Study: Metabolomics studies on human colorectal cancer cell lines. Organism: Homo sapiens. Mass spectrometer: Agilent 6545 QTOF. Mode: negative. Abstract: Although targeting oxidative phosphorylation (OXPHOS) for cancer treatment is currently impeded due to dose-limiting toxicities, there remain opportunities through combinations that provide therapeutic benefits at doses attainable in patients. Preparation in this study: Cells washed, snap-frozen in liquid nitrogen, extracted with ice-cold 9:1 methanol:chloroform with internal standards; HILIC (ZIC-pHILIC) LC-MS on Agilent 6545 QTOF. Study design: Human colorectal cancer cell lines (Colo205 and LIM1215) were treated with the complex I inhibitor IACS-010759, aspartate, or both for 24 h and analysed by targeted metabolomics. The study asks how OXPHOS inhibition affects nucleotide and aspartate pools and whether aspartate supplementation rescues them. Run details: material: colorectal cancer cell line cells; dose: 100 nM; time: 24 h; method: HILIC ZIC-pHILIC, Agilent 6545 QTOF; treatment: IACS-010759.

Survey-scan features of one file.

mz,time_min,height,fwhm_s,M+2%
232.925,25.02,7.7e3,6,-
232.941,25.02,4.9e3,5,-
197.958,25.05,3.1e3,21,-
268.009,25.06,2.8e3,149,-
417.095,25.08,8.3e3,10,-
273.885,25.11,5.3e3,53,-
139.001,25.11,2.0e3,17,-
466.892,25.13,3.6e3,26,-
273.903,25.13,3.3e3,24,-
145.098,25.14,7.2e3,18,-
145.113,25.19,3.6e3,16,-
242.979,25.19,2.2e3,26,-
390.910,25.22,2.1e3,6,-
198.968,25.23,6.6e3,37,-
120.972,25.23,5.1e3,154,-
156.946,25.23,2.1e3,10,-
426.078,25.27,2.3e3,26,-
258.940,25.28,3.6e3,33,-
310.934,25.28,3.3e3,22,-
235.007,25.28,2.1e3,160,-
418.099,25.31,2.1e3,15,-
198.959,25.34,8.6e3,8,-
409.924,25.34,3.1e3,7,-
174.971,25.34,2.6e3,4,-
197.972,25.34,2.1e3,28,-
417.095,25.37,7.6e3,14,-
232.930,25.38,6.6e3,52,-
436.110,25.38,3.1e3,4,-
566.848,25.43,2.2e3,155,-
344.043,25.45,3.6e3,5,-
510.900,25.45,3.1e3,14,-
250.947,25.46,5.6e3,133,-
197.957,25.46,2.8e3,4,-
208.042,25.46,2.6e3,37,-
257.925,25.46,2.3e3,72,-
120.988,25.50,3.8e3,168,-
436.109,25.50,3.5e3,14,-
329.924,25.54,4.3e3,128,-
466.892,25.55,4.2e3,24,-
198.960,25.59,8.5e3,17,-
588.880,25.59,3.0e3,5,-
198.954,25.65,9.2e3,39,-
417.095,25.65,7.1e3,5,-
273.903,25.65,3.2e3,16,-
330.923,25.66,4.2e3,137,-
314.885,25.74,2.5e3,65,-
196.907,25.75,6.0e3,37,-
239.158,25.75,3.3e3,107,-
335.038,25.75,2.5e3,55,-
426.077,25.76,2.5e3,9,-
330.943,25.77,2.1e3,5,-
466.893,25.78,4.7e3,5,-
417.094,25.81,7.7e3,6,-
426.081,25.81,2.2e3,4,-
390.911,25.82,2.5e3,11,-
191.036,25.85,5.3e3,151,-
486.900,25.86,8.0e3,5,-
198.968,25.91,7.0e3,16,-
196.921,25.91,3.1e3,5,-
174.956,25.91,2.9e3,14,-
326.035,25.93,2.3e3,6,-
603.986,25.94,2.1e3,16,-
242.979,25.96,2.3e3,23,-
96.960,25.98,7.9e3,118,-
239.160,25.98,3.4e3,9,-
250.966,25.98,3.1e3,136,-
417.096,25.99,7.1e3,5,-
174.958,25.99,2.7e3,6,-
432.897,25.99,2.5e3,94,-
258.940,26.00,3.4e3,18,-
78.978,26.02,2.6e3,31,-
390.911,26.02,2.3e3,4,-
198.954,26.04,9.7e3,16,-
418.099,26.05,2.4e3,27,-
232.925,26.07,7.4e3,16,-
510.900,26.08,3.9e3,6,-
342.024,26.10,2.8e3,87,-
603.987,26.10,2.4e3,9,-
173.120,26.11,3.1e3,22,-
242.979,26.11,2.0e3,13,-
648.815,26.12,2.2e3,26,-
344.062,26.13,2.5e3,9,-
173.104,26.16,5.6e3,21,-
310.933,26.16,3.8e3,4,-
174.955,26.16,2.9e3,14,-
389.914,26.17,2.9e3,64,-
589.879,26.17,2.1e3,14,-
111.009,26.20,3.1e3,62,-
258.940,26.21,3.9e3,7,-
510.875,26.26,8.4e3,126,-
589.852,26.26,5.1e3,108,-
256.883,26.26,2.0e3,39,-
174.959,26.29,2.4e3,12,-
257.925,26.29,2.3e3,49,-
242.979,26.30,2.0e3,18,-
224.023,26.32,2.0e3,3,-
197.972,26.32,2.0e3,11,-
666.829,26.34,5.2e3,109,-
640.860,26.34,2.9e3,6,-
526.068,26.34,2.2e3,24,-
198.968,26.35,7.3e3,16,-
512.873,26.35,2.4e3,115,-
342.024,26.35,2.2e3,90,-
668.826,26.36,2.2e3,100,-
509.878,26.37,2.6e3,104,-
240.143,26.37,2.2e3,41,-
198.954,26.38,9.9e3,24,-
344.040,26.38,5.5e3,99,-
488.875,26.39,2.8e3,154,-
648.818,26.39,2.6e3,93,-
546.843,26.39,2.0e3,105,-
467.891,26.40,2.1e3,5,-
352.870,26.40,2.0e3,43,-
417.095,26.41,8.6e3,16,-
492.863,26.41,2.6e3,114,-
511.875,26.43,2.9e3,122,-
156.945,26.43,2.6e3,50,-
411.112,26.44,3.8e3,7,-
311.913,26.44,2.0e3,39,-
570.841,26.45,3.8e3,107,-
197.973,26.46,2.1e3,20,-
174.956,26.48,3.6e3,18,-
606.861,26.52,2.1e3,51,-
344.062,26.53,2.9e3,11,-
603.984,26.54,2.8e3,7,-
468.867,26.55,3.9e3,124,-
390.911,26.55,2.8e3,6,-
335.037,26.55,2.5e3,26,-
198.959,26.56,9.8e3,24,-
121.043,26.56,2.6e3,141,-
196.906,26.56,2.5e3,3,-
587.855,26.57,3.4e3,110,-
241.964,26.57,2.3e3,51,-
466.892,26.58,7.1e3,58,-
163.988,26.58,2.0e3,75,-
232.942,26.60,6.4e3,15,-
329.945,26.61,2.1e3,21,-
417.095,26.63,8.4e3,4,-
234.922,26.66,2.2e3,5,-
303.543,26.67,2.4e3,16,-
330.943,26.69,2.0e3,9,-
436.109,26.70,5.1e3,9,-
196.904,26.70,2.3e3,3,-
411.112,26.71,4.8e3,7,-
590.851,26.71,3.6e3,116,-
165.037,26.72,2.9e3,154,-
335.043,26.72,2.3e3,26,-
165.018,26.73,5.5e3,47,-
426.078,26.74,3.8e3,54,-
640.860,26.74,3.0e3,10,-
426.100,26.74,2.0e3,14,-
390.890,26.75,5.2e3,94,-
389.914,26.75,3.1e3,19,-
258.940,26.76,4.1e3,70,-
314.885,26.76,2.2e3,20,-
274.912,26.79,3.6e3,13,-
544.871,26.80,2.7e3,21,-
334.859,26.80,2.1e3,64,-
208.025,26.81,5.6e3,171,-
565.853,26.82,2.4e3,115,-
417.095,26.83,8.4e3,14,-
376.030,26.87,2.2e3,72,-
232.940,26.88,5.9e3,5,-
326.031,26.88,2.7e3,57,-
466.891,26.89,7.1e3,3,-
302.929,26.90,2.3e3,62,-
418.098,26.91,2.5e3,16,-
603.984,26.91,2.4e3,4,-
257.925,26.91,2.0e3,18,-
174.957,26.92,3.5e3,27,-
249.994,26.92,3.0e3,55,-
196.911,26.92,2.3e3,13,-
174.971,26.92,2.3e3,5,-
303.543,26.92,2.0e3,7,-
121.029,26.93,3.7e3,149,-
335.038,26.96,2.6e3,7,-
174.958,26.97,3.6e3,13,-
510.901,26.97,3.1e3,5,-
326.032,26.97,2.9e3,14,-
426.082,27.01,2.8e3,9,-
410.900,27.02,4.1e3,169,-
589.879,27.02,2.1e3,5,-
434.121,27.03,2.3e3,10,-
253.018,27.05,7.3e3,157,-
241.965,27.06,2.0e3,59,-
147.029,27.07,2.3e3,121,-
173.973,27.08,3.0e3,64,-
640.859,27.09,3.0e3,8,-
391.092,27.09,2.3e3,131,-
326.037,27.10,2.3e3,4,-
272.903,27.11,2.8e3,6,-
196.906,27.11,2.7e3,28,-
257.924,27.13,2.2e3,25,-
208.042,27.14,3.2e3,114,-
390.911,27.15,2.8e3,4,-
412.113,27.15,2.3e3,9,-
467.891,27.15,2.2e3,34,-
252.998,27.17,6.2e3,144,-
487.878,27.19,5.4e3,128,-
326.035,27.19,2.8e3,4,-
174.971,27.20,2.0e3,7,-
347.102,27.22,3.3e3,96,-
272.902,27.22,3.0e3,13,-
466.892,27.23,7.8e3,17,-
198.969,27.24,6.4e3,27,-
667.828,27.24,2.5e3,92,-
510.901,27.25,3.2e3,6,-
224.020,27.25,2.2e3,94,-
335.036,27.26,3.1e3,4,-
164.051,27.28,4.6e3,192,-
173.973,27.28,2.6e3,7,-
334.859,27.28,2.1e3,46,-
390.910,27.29,3.0e3,7,-
622.820,27.29,2.0e3,67,-
409.901,27.31,7.4e3,174,-
326.031,27.32,3.0e3,7,-
416.087,27.32,2.1e3,65,-
641.832,27.34,3.0e3,107,-
242.103,27.34,2.2e3,32,-
545.844,27.35,2.3e3,110,-
174.971,27.36,2.4e3,11,-
564.855,27.37,8.9e3,122,-
434.098,27.37,5.6e3,114,-
390.890,27.37,5.2e3,43,-
642.830,27.37,3.0e3,112,-
373.081,27.37,2.3e3,162,-
426.102,27.41,2.5e3,7,-
418.099,27.41,2.3e3,20,-
466.892,27.42,6.6e3,30,-
334.544,27.43,3.0e3,14,-
389.891,27.45,6.3e3,147,-
294.898,27.45,2.0e3,28,-
467.867,27.46,4.4e3,124,-
233.039,27.47,3.2e3,99,-
413.098,27.50,3.6e3,71,-
335.043,27.50,3.1e3,53,-
196.909,27.50,2.3e3,17,-
306.096,27.51,2.1e3,47,-
326.031,27.52,2.7e3,8,-
164.035,27.53,8.0e3,190,-
414.873,27.53,2.4e3,7,-
426.079,27.54,4.0e3,51,-
337.902,27.54,2.2e3,3,-
274.913,27.55,3.1e3,8,-
335.037,27.55,2.9e3,14,-
467.892,27.58,2.0e3,21,-
238.146,27.59,3.1e3,27,-
640.832,27.60,7.4e3,110,-
544.844,27.60,5.6e3,126,-
640.859,27.60,3.7e3,7,-
326.035,27.60,3.5e3,6,-
303.544,27.60,3.0e3,7,-
189.047,27.60,2.3e3,23,-
436.086,27.61,9.0e3,195,-
146.040,27.61,3.9e3,225,-
272.902,27.61,2.9e3,22,-
344.041,27.62,5.8e3,91,-
251.031,27.62,3.3e3,99,-
389.914,27.62,3.0e3,30,-
451.077,27.62,2.5e3,114,-
334.543,27.63,3.1e3,28,-
347.102,27.63,3.0e3,40,-
437.088,27.64,2.4e3,128,-
208.043,27.67,3.2e3,22,-
240.142,27.68,3.0e3,65,-
189.032,27.69,4.6e3,99,-
196.920,27.69,2.1e3,7,-
306.075,27.71,3.7e3,68,-
489.090,27.71,2.2e3,27,-
436.109,27.72,5.3e3,11,-
474.841,27.72,2.9e3,42,-
396.887,27.72,2.5e3,22,-
242.103,27.72,2.4e3,37,-
214.915,27.72,2.1e3,5,-
335.038,27.73,2.6e3,5,-
414.875,27.73,2.5e3,51,-
303.545,27.73,2.5e3,25,-
352.867,27.73,2.3e3,20,-
329.092,27.76,2.5e3,134,-
412.113,27.77,3.0e3,9,-
240.160,27.80,3.0e3,51,-
238.127,27.81,7.5e3,82,-
396.864,27.81,4.3e3,50,-
196.903,27.82,3.2e3,5,-
335.040,27.84,2.9e3,17,-
336.919,27.85,3.6e3,51,-
326.038,27.85,3.2e3,7,-
188.093,27.86,4.4e3,53,-
198.969,27.87,5.6e3,9,-
466.891,27.88,4.2e3,12,-
489.065,27.88,3.7e3,73,-
344.062,27.89,3.0e3,20,-
417.095,27.90,9.4e3,9,-
325.537,27.90,2.0e3,20,-
412.091,27.91,6.4e3,58,-
436.109,27.91,5.0e3,6,-
325.542,27.91,2.1e3,4,-
189.032,27.93,4.1e3,40,-
426.078,27.93,2.8e3,11,-
563.882,27.93,2.2e3,10,-
336.919,27.94,3.4e3,16,-
274.888,27.94,3.4e3,16,-
418.098,27.94,2.4e3,11,-
412.114,27.95,3.7e3,8,-
326.030,28.03,3.2e3,34,-
288.948,28.04,4.5e3,87,-
328.945,28.04,2.3e3,16,-
240.160,28.06,3.2e3,9,-
603.985,28.06,2.1e3,11,-
366.925,28.08,2.0e3,41,-
120.054,28.09,5.4e3,9,-
96.991,28.09,4.1e3,5,-
102.056,28.09,2.0e3,62,-
239.157,28.11,8.9e3,134,-
486.901,28.11,2.4e3,4,-
240.142,28.12,3.2e3,45,-
146.040,28.14,3.2e3,50,-
189.047,28.14,2.0e3,28,-
411.111,28.15,7.8e3,3,-
241.965,28.18,2.2e3,28,-
326.052,28.20,2.1e3,13,-
294.908,28.21,2.6e3,4,-
413.101,28.21,2.3e3,26,-
370.890,28.21,2.1e3,3,-
312.902,28.26,2.8e3,37,-
257.925,28.31,2.4e3,75,-
294.890,28.32,4.4e3,12,-
418.098,28.32,3.0e3,25,-
603.985,28.33,2.2e3,12,-
234.939,28.34,4.2e3,3,-
238.977,28.34,2.5e3,7,-
169.098,28.38,2.9e3,53,-
234.923,28.40,9.1e3,45,-
196.921,28.40,2.4e3,34,-
258.940,28.42,4.5e3,61,-
155.962,28.43,7.8e3,47,-
238.146,28.46,2.9e3,5,-
262.144,28.46,2.5e3,61,-
294.908,28.56,2.8e3,5,-
370.890,28.56,2.3e3,8,-
238.145,28.57,2.4e3,9,-
166.070,28.57,2.3e3,65,-
417.095,28.59,8.4e3,16,-
234.939,28.59,4.5e3,11,-
326.033,28.59,3.0e3,20,-
138.937,28.59,2.9e3,39,-
411.111,28.60,3.8e3,9,-
120.053,28.66,5.2e3,5,-
262.144,28.67,2.5e3,13,-
313.929,28.68,4.1e3,13,-
93.035,28.69,8.8e3,4,-
116.941,28.69,7.6e3,4,-
293.195,28.69,5.9e3,8,-
61.989,28.69,5.1e3,5,-
93.047,28.69,5.0e3,3,-
139.999,28.69,4.1e3,3,-
99.926,28.69,3.8e3,8,-
192.927,28.69,3.4e3,2,-
99.938,28.69,2.8e3,3,-
260.129,28.69,2.6e3,5,-
61.999,28.69,2.4e3,3,-
225.148,28.69,2.1e3,3,-
238.996,28.70,9.8e3,4,-
286.912,28.70,8.6e3,4,-
223.189,28.70,8.4e3,4,-
388.891,28.70,8.2e3,5,-
350.859,28.70,7.9e3,5,-
361.999,28.70,7.8e3,4,-
441.125,28.70,7.6e3,3,-
267.179,28.70,7.4e3,4,-
388.967,28.70,6.9e3,5,-
181.006,28.70,6.6e3,5,-
131.006,28.70,6.6e3,5,-
176.912,28.70,6.2e3,5,-
408.924,28.70,5.8e3,5,-
192.911,28.70,5.8e3,4,-
294.981,28.70,5.7e3,4,-
188.998,28.70,5.6e3,5,-
244.984,28.70,5.3e3,6,-
178.993,28.70,4.9e3,4,-
240.179,28.70,4.8e3,5,-
210.930,28.70,4.7e3,5,-
208.951,28.70,4.6e3,3,-
200.986,28.70,4.5e3,3,-
92.996,28.70,4.5e3,6,-
362.021,28.70,4.3e3,3,-
228.990,28.70,4.1e3,3,-
199.006,28.70,4.1e3,5,-
388.912,28.70,4.1e3,5,-
350.880,28.70,3.9e3,5,-
156.996,28.70,3.8e3,2,-
288.908,28.70,3.6e3,3,-
322.976,28.70,3.5e3,5,-
159.892,28.70,3.4e3,3,-
466.892,28.70,3.4e3,5,-
414.124,28.70,3.4e3,6,-
128.996,28.70,3.4e3,4,-
222.983,28.70,3.2e3,3,-
138.985,28.70,3.1e3,3,-
172.007,28.70,2.9e3,7,-
